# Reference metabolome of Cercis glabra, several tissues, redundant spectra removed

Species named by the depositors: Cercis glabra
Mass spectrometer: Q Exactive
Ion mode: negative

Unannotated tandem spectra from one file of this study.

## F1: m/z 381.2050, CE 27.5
High (above 25% of base peak): m/z 299.2019
Mid (5-25%): m/z 381.2050
Low (below 5%): m/z 59.0139

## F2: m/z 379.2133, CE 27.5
High (above 25% of base peak): m/z 59.0139

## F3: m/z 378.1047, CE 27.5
High (above 25% of base peak): m/z 61.9883
Low (below 5%): m/z 96.9600, 59.0139, 153.0553

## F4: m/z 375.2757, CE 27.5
High (above 25% of base peak): m/z 59.0139

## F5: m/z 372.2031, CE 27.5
High (above 25% of base peak): m/z 61.9884
Low (below 5%): m/z 59.0139

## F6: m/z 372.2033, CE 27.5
High (above 25% of base peak): m/z 61.9884

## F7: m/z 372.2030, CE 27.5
High (above 25% of base peak): m/z 61.9884
Low (below 5%): m/z 59.0139

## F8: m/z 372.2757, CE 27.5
High (above 25% of base peak): m/z 92.1072, 173.8767, 61.9886, 225.2408, 78.9566, 140.1782

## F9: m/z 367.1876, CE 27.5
High (above 25% of base peak): m/z 61.9883

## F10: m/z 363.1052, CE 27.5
High (above 25% of base peak): m/z 61.9883
Low (below 5%): m/z 59.0138, 71.0138

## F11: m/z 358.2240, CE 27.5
High (above 25% of base peak): m/z 61.9883

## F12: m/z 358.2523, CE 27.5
High (above 25% of base peak): m/z 268.9312, 232.8268, 59.0140, 53.9558, 53.9685, 63.0502

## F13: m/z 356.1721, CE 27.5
High (above 25% of base peak): m/z 61.9883
Low (below 5%): m/z 221.1555

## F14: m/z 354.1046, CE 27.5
High (above 25% of base peak): m/z 61.9883
Low (below 5%): m/z 59.0138

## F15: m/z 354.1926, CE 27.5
High (above 25% of base peak): m/z 61.9883
Mid (5-25%): m/z 59.0139

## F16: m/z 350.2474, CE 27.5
High (above 25% of base peak): m/z 59.0139, 205.4916, 334.6981, 302.4155, 153.0344, 108.4466, 64.8217, 113.4073, 50.8918, 51.6403

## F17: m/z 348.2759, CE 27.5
High (above 25% of base peak): m/z 59.0138
Low (below 5%): m/z 61.9885

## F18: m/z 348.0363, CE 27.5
High (above 25% of base peak): m/z 61.9884
Mid (5-25%): m/z 285.0411
Low (below 5%): m/z 242.1548

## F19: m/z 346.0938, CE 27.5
High (above 25% of base peak): m/z 61.9884
Low (below 5%): m/z 298.7841

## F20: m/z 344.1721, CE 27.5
High (above 25% of base peak): m/z 80.7292, 218.4765, 321.1959, 92.6587, 144.4008, 110.8183, 187.8419, 88.8084

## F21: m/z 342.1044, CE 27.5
High (above 25% of base peak): m/z 59.0139, 61.9884
Low (below 5%): m/z 71.0141

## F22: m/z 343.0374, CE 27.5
High (above 25% of base peak): m/z 59.0139, 201.0258
Mid (5-25%): m/z 157.0358, 159.0150
Low (below 5%): m/z 343.0379

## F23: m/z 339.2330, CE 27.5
High (above 25% of base peak): m/z 163.1130, 339.2334

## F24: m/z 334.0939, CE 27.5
High (above 25% of base peak): m/z 61.9883
Low (below 5%): m/z 92.1086

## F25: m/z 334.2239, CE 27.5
High (above 25% of base peak): m/z 61.9883

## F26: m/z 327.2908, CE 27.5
High (above 25% of base peak): m/z 327.2908
Mid (5-25%): m/z 281.2854
Low (below 5%): m/z 320.3142, 92.6569, 51.1986, 55.7446, 56.1181, 58.5182, 56.4842

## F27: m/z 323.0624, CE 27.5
High (above 25% of base peak): m/z 117.0195, 73.0296
Mid (5-25%): m/z 99.0089
Low (below 5%): m/z 116.9286

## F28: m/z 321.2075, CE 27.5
High (above 25% of base peak): m/z 59.0138, 321.2077

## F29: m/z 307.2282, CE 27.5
High (above 25% of base peak): m/z 307.2285
Low (below 5%): m/z 92.1016

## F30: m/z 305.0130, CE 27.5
High (above 25% of base peak): m/z 68.9958, 112.9858
Low (below 5%): m/z 115.0038, 159.0107, 96.9601

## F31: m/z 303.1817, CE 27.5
High (above 25% of base peak): m/z 59.0139

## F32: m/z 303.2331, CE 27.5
High (above 25% of base peak): m/z 303.2333

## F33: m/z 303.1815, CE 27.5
High (above 25% of base peak): m/z 59.0138

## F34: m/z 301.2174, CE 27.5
High (above 25% of base peak): m/z 301.2177
Low (below 5%): m/z 141.1432, 94.9506, 161.0302, 192.1456, 263.9004, 165.9554, 84.0659

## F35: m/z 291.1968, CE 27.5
High (above 25% of base peak): m/z 291.1969, 73.0294

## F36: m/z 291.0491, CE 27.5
High (above 25% of base peak): m/z 96.9696, 78.9590

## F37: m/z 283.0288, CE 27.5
High (above 25% of base peak): m/z 59.0138, 201.0257
Mid (5-25%): m/z 159.0150, 157.0357

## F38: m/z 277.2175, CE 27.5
High (above 25% of base peak): m/z 277.2175
Low (below 5%): m/z 59.0140, 215.2091, 63.9397

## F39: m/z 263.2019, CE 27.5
High (above 25% of base peak): m/z 263.2023
Low (below 5%): m/z 71.0141, 59.0138, 204.9869, 83.0994, 53.0321, 60.9596

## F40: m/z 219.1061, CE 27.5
High (above 25% of base peak): m/z 59.0139

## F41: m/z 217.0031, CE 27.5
High (above 25% of base peak): m/z 59.0139, 174.9925
Mid (5-25%): m/z 217.0034
Low (below 5%): m/z 132.9822

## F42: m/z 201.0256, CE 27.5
High (above 25% of base peak): m/z 59.0139
Mid (5-25%): m/z 201.0257, 157.0358
Low (below 5%): m/z 159.0153

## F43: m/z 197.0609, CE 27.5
High (above 25% of base peak): m/z 197.0611
Mid (5-25%): m/z 126.9052, 61.9886
Low (below 5%): m/z 160.8439

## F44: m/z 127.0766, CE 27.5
High (above 25% of base peak): m/z 127.0767
Mid (5-25%): m/z 71.0267, 83.0501

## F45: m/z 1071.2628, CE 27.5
High (above 25% of base peak): m/z 623.1631, 315.0517, 271.0253, 299.0201, 314.0439, 300.0280, 255.0303
Mid (5-25%): m/z 243.0301, 227.0355, 284.0332, 447.0945, 285.0410
Low (below 5%): m/z 151.0040, 272.0321, 257.0457, 199.0403, 270.0177, 242.0224, 215.0363, 624.1657, 125.0248, 287.0558

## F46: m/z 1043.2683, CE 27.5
High (above 25% of base peak): m/z 593.1526, 285.0408, 284.0331, 255.0302, 227.0354
Mid (5-25%): m/z 229.0508, 257.0459, 151.0038
Low (below 5%): m/z 256.0373, 594.1565, 107.0139, 187.0403, 163.0037, 213.0559, 211.0404, 185.0606, 239.0351, 241.0505, 93.0344, 125.0244, 267.0294, 135.0089

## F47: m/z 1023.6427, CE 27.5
High (above 25% of base peak): m/z 299.2020, 277.2175, 209.1187
Mid (5-25%): m/z 291.1966, 227.1299, 235.0823, 101.0245, 253.0924
Low (below 5%): m/z 83.0503, 113.0242, 165.1290, 89.0247

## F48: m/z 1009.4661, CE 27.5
High (above 25% of base peak): m/z 1009.4675, 315.1610
Mid (5-25%): m/z 87.0088, 190.0637, 325.1440, 271.1344, 209.1188, 200.0481, 333.1719, 297.1509, 175.0399, 147.0453, 343.1539, 357.1720, 211.1343, 189.0565, 146.0376, 299.1292, 188.0488, 130.9987
Low (below 5%): m/z 313.1465, 341.1769

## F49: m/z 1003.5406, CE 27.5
High (above 25% of base peak): m/z 293.2128, 1003.5438
Mid (5-25%): m/z 415.1474, 691.3564, 397.1342, 293.1828, 116.9279, 673.3411
Low (below 5%): m/z 101.0242, 87.0090, 939.5853, 415.5123, 96.9599, 89.0246
